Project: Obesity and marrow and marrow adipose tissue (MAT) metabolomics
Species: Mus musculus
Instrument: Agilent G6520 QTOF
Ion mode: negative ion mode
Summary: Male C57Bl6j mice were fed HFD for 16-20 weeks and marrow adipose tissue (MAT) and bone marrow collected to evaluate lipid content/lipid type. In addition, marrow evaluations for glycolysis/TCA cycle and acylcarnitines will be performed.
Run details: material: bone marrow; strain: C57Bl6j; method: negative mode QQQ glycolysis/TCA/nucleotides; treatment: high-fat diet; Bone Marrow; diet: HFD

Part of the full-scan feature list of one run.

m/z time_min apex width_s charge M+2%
442.071 12.16 6.7e3 14 1 8
486.035 12.16 6.5e3 16 1 -
132.031 12.18 4.0e5 18 1 -
287.051 12.18 1.0e5 15 1 -
538.007 12.18 6.8e3 17 1 -
88.041 12.18 6.7e3 19 - -
115.004 12.19 1.9e4 18 1 -
502.010 12.19 7.9e3 15 1 16
301.067 12.21 6.5e4 19 1 -
303.025 12.21 2.5e4 14 1 11
346.991 12.21 1.9e4 18 1 9
516.025 12.21 9.8e3 16 1 -
114.020 12.21 8.3e3 18 - -
325.008 12.23 1.3e4 17 1 12
339.023 12.24 1.8e4 20 - -
317.041 12.24 1.8e4 20 1 10
362.972 12.24 6.6e3 16 - -
361.004 12.26 2.0e4 20 - -
169.987 12.28 6.6e3 20 - -
376.981 12.33 8.0e3 16 - -
390.136 12.39 6.8e3 26 - -
128.035 12.44 5.0e4 17 - -
146.046 12.46 5.3e5 15 1 1
315.082 12.46 7.7e4 11 1 -
168.028 12.46 5.4e4 19 1 -
353.038 12.46 4.1e4 12 1 -
375.020 12.46 3.4e4 13 1 11
337.064 12.46 3.1e4 12 1 -
204.005 12.46 2.4e4 17 1 36
359.046 12.46 1.7e4 14 1 -
544.056 12.46 1.0e4 11 1 -
432.979 12.46 9.2e3 14 1 46
566.038 12.46 8.2e3 11 1 -
250.031 12.46 7.6e3 23 1 -
102.056 12.47 4.4e4 15 1 -
331.056 12.47 4.0e4 12 1 10
582.011 12.47 1.0e4 11 1 23
560.029 12.47 9.2e3 11 1 25
390.994 12.49 2.3e4 13 1 19
241.961 12.49 1.4e4 19 1 42
369.012 12.51 1.3e4 12 1 18
448.953 12.51 9.3e3 14 1 -
184.002 12.52 2.2e4 17 1 10
225.987 12.52 1.3e4 21 1 -
266.004 12.56 8.5e3 18 - -
160.061 12.82 1.7e4 10 1 -
204.914 12.86 7.1e3 91 - -
523.078 13.12 1.3e4 13 1 -
525.065 13.12 1.1e4 12 1 9
561.034 13.12 6.8e3 13 1 51
428.028 13.14 2.5e4 12 - -
487.101 13.14 1.4e4 12 1 -
437.076 13.14 1.2e4 40 1 6
419.065 13.19 6.4e4 54 1 -
418.069 13.20 1.7e4 50 - -
378.135 13.29 6.5e3 14 1 -
156.991 13.72 9.1e3 121 - -
59.014 13.85 1.2e4 173 - -
294.822 13.87 6.5e3 97 - -
248.973 13.98 6.0e4 252 - -
220.888 13.98 1.3e4 108 1 16
236.862 13.98 1.2e4 77 - -
108.902 13.98 9.0e3 120 - -
110.899 13.98 6.9e3 118 - -
281.249 14.12 7.5e3 419 - -
283.265 14.18 1.5e4 419 - -
255.234 14.25 1.9e4 432 - -
429.060 14.41 1.2e4 12 1 -
122.985 14.58 6.5e3 19 - -
168.043 14.60 4.6e4 23 1 2
242.080 14.63 3.1e4 23 - -
218.036 14.63 7.4e3 25 1 37
445.055 14.83 4.5e4 12 1 5
651.119 14.85 1.8e4 24 1 24
483.011 14.85 7.6e3 13 1 14
635.145 14.85 7.4e3 24 - -
673.101 14.86 8.0e3 26 1 24
711.057 14.86 6.7e3 26 1 -
306.078 14.88 5.8e5 31 1 6
344.034 14.88 1.0e5 34 1 14
272.090 14.88 1.1e4 33 1 -
689.075 14.88 1.1e4 24 - -
366.016 14.88 1.0e4 37 - -
328.060 14.90 3.9e4 35 1 -
417.967 14.90 1.6e4 39 1 73
381.990 14.90 1.5e4 34 - -
401.993 14.90 1.4e4 38 1 -
403.984 14.91 1.0e4 34 - -
248.973 15.43 1.2e5 97 - -
485.053 15.56 6.9e3 15 1 -
222.015 15.58 8.0e3 22 - -
392.921 15.59 7.1e3 18 - -
217.988 15.59 7.0e3 16 - -
213.945 15.61 1.4e4 24 1 -
660.965 15.61 7.5e3 12 1 -
140.012 15.62 2.2e5 17 - -
318.988 15.62 5.6e4 14 1 10
281.032 15.62 2.4e4 13 1 2
497.963 15.62 1.7e4 13 1 19
444.033 15.62 7.8e3 13 - -
303.014 15.64 2.7e4 14 1 -
78.959 15.64 2.5e4 18 - -
481.990 15.64 1.6e4 13 1 9
460.007 15.64 1.6e4 13 1 12
197.971 15.64 1.3e4 25 - -
177.968 15.66 8.0e3 20 - -
215.942 15.66 6.5e3 24 - -
237.989 15.69 7.3e3 23 - -
824.383 15.89 2.2e4 11 1 12
318.077 16.52 9.0e4 15 1 7
356.033 16.52 1.3e4 16 1 17
340.059 16.52 7.2e3 16 - -
188.057 16.79 1.7e4 8 1 -
174.041 16.90 2.1e5 10 1 2
130.051 16.90 2.9e4 10 1 -
161.045 16.92 9.8e3 12 1 -
147.030 17.05 4.4e4 7 1 2
135.030 17.05 1.4e4 11 - -
129.020 17.05 1.3e4 7 - -
128.035 17.13 1.4e4 45 - -
117.019 17.15 9.0e3 17 - -
666.014 17.18 6.4e3 14 - -
644.032 17.20 5.9e4 13 1 13
613.141 17.20 2.3e4 8 1 8
606.076 17.22 3.1e5 12 1 5
302.534 17.22 8.7e3 14 2 -
628.058 17.25 3.7e4 13 1 6
124.007 17.25 2.2e4 3 - -
146.046 17.25 7.3e3 4 - -
701.990 17.27 6.9e3 15 1 -
137.028 17.32 1.2e4 16 - -
71.014 17.32 1.1e4 16 1 -
274.025 17.32 8.9e3 9 - -
133.014 17.33 2.5e5 16 1 1
115.004 17.33 6.3e4 16 1 -
275.022 17.33 3.2e4 9 1 -
629.135 17.33 1.9e4 6 1 6
535.039 17.40 7.5e3 8 1 -
565.049 17.42 1.1e5 9 1 5
603.005 17.42 2.4e4 9 1 13
587.030 17.42 1.7e4 9 - -
300.049 17.42 1.3e4 8 1 3
587.031 17.43 1.8e4 12 - -
784.151 17.50 1.4e4 10 1 9
357.090 17.53 1.9e4 12 1 -
588.074 17.53 1.2e4 9 1 7
618.087 17.60 2.0e4 9 1 6
290.035 17.63 9.8e3 7 1 8
321.050 17.75 2.2e4 12 1 4
275.089 17.78 9.1e3 11 1 -
171.006 17.80 5.7e4 11 1 4
382.101 17.83 2.9e4 9 1 4
326.965 17.83 8.2e3 4 - -
300.050 17.85 1.2e4 10 1 -
265.043 17.88 8.0e3 9 - -
243.028 17.88 7.2e3 16 1 -
229.010 17.91 3.6e4 8 1 -
289.034 17.91 9.7e3 8 1 -
252.916 17.91 8.6e3 9 - -
174.939 17.93 7.6e3 9 - -
134.916 17.93 6.7e3 15 - -
232.885 17.93 6.5e3 8 - -
216.911 17.95 8.5e3 10 - -
356.992 17.96 1.1e4 11 - -
420.998 18.00 2.6e4 6 1 10
110.986 18.00 1.1e4 7 - -
259.023 18.01 4.1e4 10 1 -
583.061 18.03 8.5e3 7 1 -
323.030 18.06 3.0e5 9 1 3
647.068 18.06 2.8e4 7 1 -
401.008 18.06 9.6e3 10 1 -
382.988 18.06 7.1e3 9 - -
360.986 18.08 1.2e4 9 1 12
396.963 18.08 1.0e4 10 - -
380.989 18.08 9.9e3 10 - -
345.013 18.08 8.2e3 10 - -
685.024 18.08 7.2e3 7 1 14
306.071 18.10 1.3e4 5 - -
646.084 18.11 7.9e3 8 - -
670.094 18.11 7.9e3 6 - -
322.046 18.18 1.0e5 9 - -
395.979 18.18 7.1e3 9 - -
232.925 18.18 6.4e3 15 - -
669.109 18.23 6.5e3 10 - -
368.039 18.29 1.1e4 15 1 -
404.017 18.31 1.6e4 17 1 60
419.990 18.31 1.6e4 16 1 46
346.058 18.34 5.1e5 14 1 2
731.078 18.34 1.8e4 11 1 14
384.013 18.34 1.5e4 15 - -
715.104 18.34 1.4e4 12 1 -
670.097 18.34 6.4e3 12 - -
693.122 18.36 9.6e4 10 1 7
424.035 18.36 1.8e4 13 1 -
361.076 18.36 1.3e4 13 - -
958.212 18.41 1.3e4 8 1 23
996.168 18.41 7.8e3 8 1 26
980.194 18.41 6.4e3 10 1 25
611.148 18.43 4.4e5 10 1 13
305.070 18.43 5.6e4 10 2 -
